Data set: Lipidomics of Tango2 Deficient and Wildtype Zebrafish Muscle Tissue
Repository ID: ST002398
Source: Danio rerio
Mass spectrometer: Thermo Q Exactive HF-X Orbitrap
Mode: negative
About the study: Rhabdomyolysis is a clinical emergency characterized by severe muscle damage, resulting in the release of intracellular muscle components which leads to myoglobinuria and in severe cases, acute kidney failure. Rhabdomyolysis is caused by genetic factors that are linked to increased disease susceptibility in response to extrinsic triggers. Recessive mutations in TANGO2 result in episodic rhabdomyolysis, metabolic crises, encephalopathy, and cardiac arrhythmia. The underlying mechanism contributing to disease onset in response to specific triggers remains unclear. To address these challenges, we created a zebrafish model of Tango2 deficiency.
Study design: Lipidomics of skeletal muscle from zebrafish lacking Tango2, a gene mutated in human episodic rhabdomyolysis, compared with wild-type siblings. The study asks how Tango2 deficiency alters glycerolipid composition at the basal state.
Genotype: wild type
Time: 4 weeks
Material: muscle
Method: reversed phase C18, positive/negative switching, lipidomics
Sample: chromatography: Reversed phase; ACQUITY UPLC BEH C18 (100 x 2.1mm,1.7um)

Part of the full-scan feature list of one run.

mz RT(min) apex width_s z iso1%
479.412 5.88 1.7e6 16 1 38
473.284 5.88 1.3e6 24 1 34
960.600 5.88 1.1e6 17 1 55
994.606 5.88 1.1e6 19 1 55
414.080 5.88 7.6e5 11 - -
855.523 5.88 4.5e5 21 - -
523.474 5.88 3.4e5 20 - -
430.114 5.88 3.3e5 8 - -
1136.243 5.88 2.6e5 14 - -
297.244 5.88 2.6e5 72 - -
426.105 5.90 1.3e6 13 - -
398.125 5.90 9.3e5 11 - -
440.156 5.90 8.5e5 11 - -
476.087 5.90 8.2e5 11 - -
442.153 5.90 6.1e5 10 - -
321.211 5.90 5.3e5 16 - -
478.084 5.90 5.0e5 14 - -
636.341 5.90 4.5e5 9 - -
446.162 5.90 4.1e5 11 - -
523.438 5.90 3.7e5 24 - -
339.164 5.90 2.7e5 8 - -
409.369 5.90 2.6e5 21 - -
681.534 5.90 2.5e5 13 - -
579.502 5.90 2.4e5 14 - -
249.978 5.90 2.1e5 9 - -
374.133 5.92 9.5e5 11 1 21
428.101 5.92 9.5e5 10 - -
399.123 5.92 8.6e5 13 - -
497.423 5.92 8.6e5 17 1 34
863.508 5.92 6.0e5 17 - -
381.107 5.92 5.9e5 11 - -
381.338 5.92 4.5e5 21 - -
584.228 5.92 4.5e5 14 - -
577.486 5.92 4.0e5 17 - -
594.398 5.92 3.7e5 9 - -
383.104 5.92 3.6e5 10 - -
593.481 5.92 3.6e5 18 - -
653.539 5.92 3.1e5 11 - -
656.399 5.92 3.0e5 10 - -
425.258 5.92 2.9e5 20 - -
481.010 5.92 2.3e5 26 - -
552.474 5.92 2.3e5 7 - -
365.237 5.92 2.2e5 10 - -
420.069 5.95 3.0e6 14 1 21
401.124 5.95 1.5e6 11 1 21
395.125 5.95 7.8e5 11 - -
725.644 5.95 7.7e5 22 1 54
400.125 5.95 5.8e5 11 - -
505.337 5.95 4.2e5 8 - -
229.921 5.95 3.7e5 7 - -
433.114 5.95 3.4e5 10 - -
297.153 5.95 3.2e5 21 - -
437.364 5.95 2.8e5 14 - -
635.528 5.95 2.8e5 14 - -
709.565 5.95 2.6e5 13 - -
569.480 5.95 2.6e5 14 - -
593.517 5.95 2.6e5 9 - -
551.433 5.95 2.2e5 11 - -
217.866 5.95 2.2e5 6 - -
223.886 5.95 2.1e5 14 - -
293.180 5.97 2.4e6 17 1 15
745.612 5.97 1.9e6 21 1 51
309.175 5.97 1.8e6 18 1 18
221.843 5.97 1.4e6 146 - -
255.234 5.97 1.3e6 13 - -
735.584 5.97 1.3e6 27 1 43
481.428 5.97 1.2e6 16 1 31
353.201 5.97 1.1e6 16 - -
325.185 5.97 1.1e6 24 1 22
762.602 5.97 7.2e5 18 1 57
339.200 5.97 7.0e5 28 - -
537.454 5.97 6.6e5 29 1 52
495.444 5.97 6.1e5 22 - -
219.892 5.97 6.0e5 18 - -
397.227 5.97 5.8e5 24 - -
381.232 5.97 5.4e5 13 - -
397.124 5.97 4.8e5 11 - -
521.459 5.97 4.7e5 34 1 47
715.615 5.97 4.3e5 21 1 49
662.356 5.97 3.9e5 7 - -
441.254 5.97 3.8e5 17 - -
442.168 5.97 3.7e5 11 - -
567.465 5.97 3.5e5 23 - -
371.154 5.97 3.3e5 13 - -
553.485 5.97 3.1e5 20 - -
553.450 5.97 2.9e5 18 - -
429.142 5.97 2.7e5 10 - -
451.380 5.97 2.2e5 27 - -
452.120 5.99 1.7e6 13 - -
427.140 5.99 6.4e5 13 - -
337.206 5.99 6.3e5 14 - -
221.889 5.99 5.8e5 20 - -
425.402 5.99 5.0e5 7 - -
424.140 5.99 4.9e5 11 - -
507.443 5.99 4.0e5 28 - -
367.018 5.99 3.4e5 66 - -
468.168 5.99 3.3e5 10 - -
456.132 5.99 3.2e5 17 - -
581.481 5.99 3.0e5 22 - -
266.987 5.99 2.7e5 91 - -
555.465 5.99 2.4e5 24 - -
625.506 5.99 2.4e5 13 - -
699.607 5.99 2.1e5 16 - -
906.553 6.02 1.1e6 20 1 58
520.120 6.02 7.7e5 7 - -
421.141 6.02 4.7e5 11 - -
357.280 6.02 4.4e5 9 - -
595.496 6.02 4.1e5 21 - -
688.373 6.02 3.7e5 7 - -
409.119 6.02 2.8e5 14 - -
607.496 6.02 2.5e5 40 - -
446.085 6.04 3.0e6 13 1 23
518.123 6.04 8.1e5 11 - -
454.117 6.04 7.4e5 13 - -
466.172 6.04 6.7e5 11 - -
400.149 6.04 5.7e5 10 - -
425.139 6.04 4.9e5 10 - -
477.305 6.04 4.1e5 13 - -
651.522 6.04 3.4e5 21 - -
423.139 6.04 3.2e5 8 - -
852.580 6.04 2.9e5 24 - -
522.117 6.04 2.2e5 7 - -
381.175 6.07 2.7e6 13 1 25
502.103 6.07 6.5e5 11 - -
872.548 6.07 5.7e5 14 - -
407.122 6.07 5.6e5 11 - -
774.496 6.07 4.0e5 18 - -
426.141 6.07 3.4e5 11 - -
341.004 6.07 2.7e5 40 - -
596.395 6.07 2.1e5 8 - -
281.249 6.09 1.6e6 14 1 23
218.913 6.09 9.1e5 24 - -
862.610 6.09 8.8e5 22 - -
440.096 6.09 6.5e5 13 - -
472.178 6.09 4.0e5 10 - -
468.184 6.09 3.5e5 8 - -
459.131 6.09 3.5e5 13 - -
536.373 6.09 3.5e5 10 - -
431.012 6.09 2.7e5 83 - -
402.146 6.09 2.7e5 8 - -
504.100 6.11 5.8e5 14 - -
845.564 6.11 4.6e5 7 - -
654.270 6.11 3.7e5 10 - -
458.131 6.11 3.3e5 10 - -
796.086 6.11 3.2e5 26 - -
496.446 6.11 3.1e5 15 - -
890.597 6.11 2.8e5 17 - -
453.396 6.13 3.1e6 15 1 37
493.428 6.13 1.7e6 17 1 40
510.118 6.13 1.1e6 10 1 27
215.868 6.13 9.7e5 8 - -
511.438 6.13 4.3e5 45 - -
656.266 6.13 3.3e5 5 - -
580.258 6.13 3.2e5 14 - -
516.326 6.13 2.5e5 10 - -
491.321 6.16 7.5e5 15 - -
882.555 6.16 3.8e5 32 - -
578.262 6.18 4.9e5 20 - -
216.989 6.20 2.5e5 14 - -
489.305 6.23 4.2e5 14 - -
471.107 6.25 2.8e5 8 - -
459.328 6.28 1.3e6 13 - -
468.107 6.28 8.4e5 13 1 33
460.331 6.28 6.5e5 10 - -
767.517 6.28 4.3e5 17 - -
948.606 6.28 2.8e5 13 - -
829.496 6.28 2.4e5 10 - -
218.916 6.30 8.0e5 11 - -
827.491 6.30 6.0e5 10 - -
225.798 6.30 2.9e5 70 - -
930.613 6.30 2.4e5 14 - -
460.155 6.30 2.3e5 17 - -
794.075 6.30 2.2e5 7 - -
866.594 6.32 1.1e6 17 1 60
837.518 6.32 8.7e5 8 1 65
854.511 6.32 6.6e5 11 1 53
946.607 6.32 5.2e5 21 - -
912.601 6.32 4.8e5 21 - -
781.506 6.32 4.3e5 14 - -
609.035 6.32 3.6e5 111 - -
522.138 6.32 3.6e5 11 - -
472.101 6.32 3.4e5 7 - -
247.000 6.32 2.5e5 19 - -
332.113 6.32 2.3e5 20 - -
409.138 6.34 1.9e6 12 1 24
437.401 6.34 1.5e6 14 1 36
1008.622 6.34 6.8e5 15 1 70
508.342 6.34 4.6e5 10 - -
451.019 6.34 3.0e5 38 - -
609.511 6.34 3.0e5 50 - -
501.016 6.34 2.4e5 57 - -
888.066 6.37 3.6e5 72 - -
862.527 6.37 2.5e5 15 - -
319.817 6.37 2.1e5 7 - -
482.167 6.39 2.5e6 12 1 34
518.144 6.39 1.2e6 12 1 28
218.908 6.39 9.4e5 22 - -
525.453 6.39 3.5e5 28 - -
880.527 6.39 3.5e5 8 - -
439.416 6.39 3.5e5 15 - -
486.161 6.39 3.3e5 7 - -
567.465 6.39 2.4e5 31 - -
863.578 6.41 1.1e6 15 1 52
853.507 6.41 7.0e5 15 - -
862.635 6.41 6.0e5 15 - -
863.528 6.44 1.3e6 24 1 39
976.597 6.44 5.4e5 29 1 62
794.074 6.44 2.2e5 15 - -
488.187 6.48 3.9e5 75 - -
628.044 6.48 3.0e5 63 - -
737.585 6.48 2.7e5 32 - -
495.316 6.48 2.4e5 7 - -
960.602 6.50 5.9e5 24 1 69
862.585 6.50 5.2e5 10 - -
255.233 6.50 4.2e5 12 - -
434.085 6.50 3.3e5 24 - -
832.537 6.50 3.2e5 17 - -
668.212 6.53 1.5e6 12 1 25
491.321 6.53 1.1e6 12 1 33
507.370 6.53 5.4e5 15 - -
672.209 6.53 4.2e5 11 - -
577.376 6.53 3.6e5 10 1 44
577.486 6.53 3.1e5 18 - -
846.083 6.53 3.0e5 84 - -
821.564 6.55 1.3e6 8 1 46
467.412 6.57 1.2e6 11 1 36
858.554 6.57 7.6e5 17 1 50
427.322 6.57 4.8e5 13 - -
824.548 6.57 4.2e5 18 - -
245.079 6.57 2.9e5 28 - -
916.611 6.60 4.9e5 17 1 68
539.416 6.60 4.7e5 8 - -
552.473 6.60 3.2e5 27 - -
1666.964 6.60 2.7e5 15 - -
366.220 6.62 4.3e5 7 - -
301.689 6.62 3.8e5 7 - -
479.321 6.62 3.7e5 13 - -
703.250 6.62 3.7e5 10 - -
218.903 6.62 2.8e5 18 - -
535.794 6.62 2.6e5 25 - -
344.997 6.62 2.4e5 10 - -
699.255 6.64 1.1e6 10 1 37
862.634 6.64 6.2e5 18 - -
1566.971 6.64 2.9e5 48 - -
595.496 6.64 2.5e5 22 - -
538.413 6.67 1.3e6 11 - -
796.086 6.67 2.4e5 10 - -
1466.976 6.67 2.2e5 27 - -
430.091 6.69 1.5e6 11 - -
432.088 6.69 1.3e6 14 1 17
369.174 6.69 3.3e5 11 - -
551.470 6.74 5.5e5 31 - -
763.609 6.74 2.9e5 46 - -
823.076 6.74 2.9e5 25 - -
235.926 6.74 2.4e5 34 - -
218.918 6.74 2.2e5 28 - -
456.107 6.76 3.6e5 10 - -
458.104 6.76 3.2e5 9 - -
872.547 6.76 2.9e5 25 - -
481.010 6.76 2.8e5 74 - -
725.643 6.76 2.6e5 21 - -
818.501 6.79 8.6e5 13 1 60
648.047 6.79 5.4e5 48 - -
960.619 6.79 3.4e5 11 1 81
884.567 6.79 3.1e5 14 - -
259.816 6.81 5.5e5 101 - -
758.478 6.81 4.6e5 11 - -
216.989 6.81 2.2e5 38 - -
431.012 6.83 2.8e5 55 - -
794.076 6.83 2.8e5 28 - -
1365.981 6.86 3.8e5 176 - -
900.601 6.86 2.8e5 14 - -
809.565 6.88 2.7e5 23 1 76
788.511 6.90 3.9e5 10 - -
560.042 6.90 2.2e5 41 - -
524.478 6.93 2.9e5 14 - -
261.893 6.95 4.0e5 38 - -
458.103 6.95 2.5e5 11 - -
434.026 6.95 2.3e5 17 - -
1075.077 6.95 2.2e5 34 - -
465.208 6.97 3.1e5 13 - -
263.890 6.97 2.7e5 59 - -
1666.963 6.97 2.6e5 10 - -
332.113 7.00 2.3e5 28 - -
842.595 7.02 9.6e5 14 1 58
734.479 7.02 4.1e5 10 - -
757.505 7.02 4.0e5 11 - -
786.532 7.02 3.5e5 11 - -
591.392 7.02 3.1e5 11 - -
866.558 7.02 3.1e5 20 - -
321.814 7.02 2.8e5 13 - -
843.560 7.02 2.3e5 10 - -
815.491 7.05 3.8e5 13 - -
912.599 7.05 3.7e5 27 1 52
882.552 7.05 3.0e5 23 - -
460.155 7.05 2.4e5 38 - -
794.501 7.07 5.3e5 20 - -
922.607 7.07 4.9e5 14 - -
888.599 7.07 4.5e5 19 1 57
949.624 7.07 4.2e5 17 - -
812.548 7.07 3.8e5 19 - -
914.616 7.09 6.1e5 16 1 59
441.338 7.09 5.2e5 9 - -
558.337 7.09 4.2e5 10 - -
928.597 7.09 2.9e5 24 - -
247.000 7.09 2.6e5 16 - -
868.611 7.12 1.4e6 16 1 61
877.489 7.12 1.3e6 11 1 57
440.997 7.12 2.7e5 49 - -
948.620 7.14 7.0e5 14 - -
783.519 7.14 5.6e5 17 - -
932.627 7.14 2.7e5 14 - -
823.076 7.14 2.3e5 15 - -
702.310 7.14 2.2e5 6 - -
844.517 7.21 3.1e6 11 1 51
784.494 7.21 1.4e6 10 1 47
960.430 7.24 4.5e5 8 - -
301.688 7.26 3.8e5 32 - -
425.307 7.26 3.5e5 7 - -
255.823 7.28 1.4e6 147 - -
257.820 7.28 1.3e6 144 - -
853.489 7.28 1.0e6 12 1 54
834.554 7.30 2.6e6 14 1 51
626.275 7.30 1.5e6 10 1 34
494.107 7.30 9.3e5 29 - -
492.110 7.30 8.5e5 23 - -
917.521 7.30 5.7e5 10 1 84
630.269 7.30 5.1e5 4 - -
456.133 7.30 4.1e5 16 - -
700.313 7.30 3.7e5 11 - -
535.794 7.30 2.9e5 22 - -
933.494 7.33 1.0e6 7 1 73
219.892 7.33 9.4e5 8 - -
221.889 7.33 7.1e5 9 - -
964.425 7.33 5.9e5 7 1 73
505.464 7.33 5.1e5 23 - -
923.465 7.33 5.0e5 8 - -
485.280 7.33 4.9e5 11 - -
990.372 7.33 4.9e5 8 - -
205.840 7.33 4.8e5 42 - -
795.548 7.33 4.6e5 12 - -
865.029 7.33 4.3e5 5 - -
796.552 7.33 3.8e5 11 - -
409.138 7.33 3.7e5 11 - -
860.569 7.35 3.0e6 11 1 49
473.284 7.35 2.1e6 12 1 33
826.562 7.35 2.1e6 9 1 36
821.590 7.35 1.8e6 8 1 39
800.547 7.35 1.5e6 18 1 53
266.152 7.35 1.4e6 14 - -
523.475 7.35 1.2e6 12 1 40
1573.081 7.35 1.2e6 5 1 71
442.111 7.35 9.6e5 11 - -
762.602 7.35 8.7e5 14 - -
669.462 7.35 8.1e5 11 - -
841.507 7.35 7.6e5 11 - -
927.508 7.35 6.9e5 7 - -
297.153 7.35 6.2e5 12 - -
595.497 7.35 6.1e5 11 - -
623.527 7.35 6.0e5 12 - -
454.136 7.35 6.0e5 9 - -
467.448 7.35 5.7e5 8 - -
954.398 7.35 5.2e5 10 - -
425.259 7.35 4.9e5 11 - -
267.144 7.35 4.7e5 11 - -
565.521 7.35 4.6e5 15 - -
425.365 7.35 4.5e5 12 - -
649.543 7.35 4.3e5 21 - -
381.196 7.35 4.3e5 7 - -
479.412 7.35 3.5e5 12 - -
327.234 7.35 3.5e5 9 - -
753.628 7.35 3.4e5 8 - -
581.516 7.35 3.3e5 8 - -
590.447 7.37 2.5e6 9 1 39
325.185 7.37 2.4e6 12 1 24
339.201 7.37 1.7e6 12 1 14
397.228 7.37 1.2e6 11 - -
470.123 7.37 1.1e6 11 - -
661.441 7.37 9.3e5 11 1 47
321.211 7.37 8.9e5 12 - -
593.518 7.37 8.9e5 12 - -
715.615 7.37 8.0e5 11 - -
381.232 7.37 7.9e5 14 - -
619.532 7.37 7.4e5 11 - -
637.544 7.37 6.9e5 11 - -
481.427 7.37 6.7e5 12 - -
609.512 7.37 6.2e5 14 - -
551.470 7.37 5.6e5 14 - -
657.508 7.37 4.6e5 5 - -
707.585 7.37 4.3e5 10 - -
723.581 7.37 4.2e5 10 - -
595.532 7.37 3.9e5 10 - -
679.590 7.37 3.9e5 12 - -
635.529 7.37 3.8e5 19 - -
493.428 7.37 3.8e5 10 - -
709.601 7.37 3.7e5 5 - -
862.526 7.37 3.6e5 18 - -
597.512 7.37 3.5e5 10 - -
735.616 7.37 3.5e5 8 - -
399.185 7.37 3.2e5 7 - -
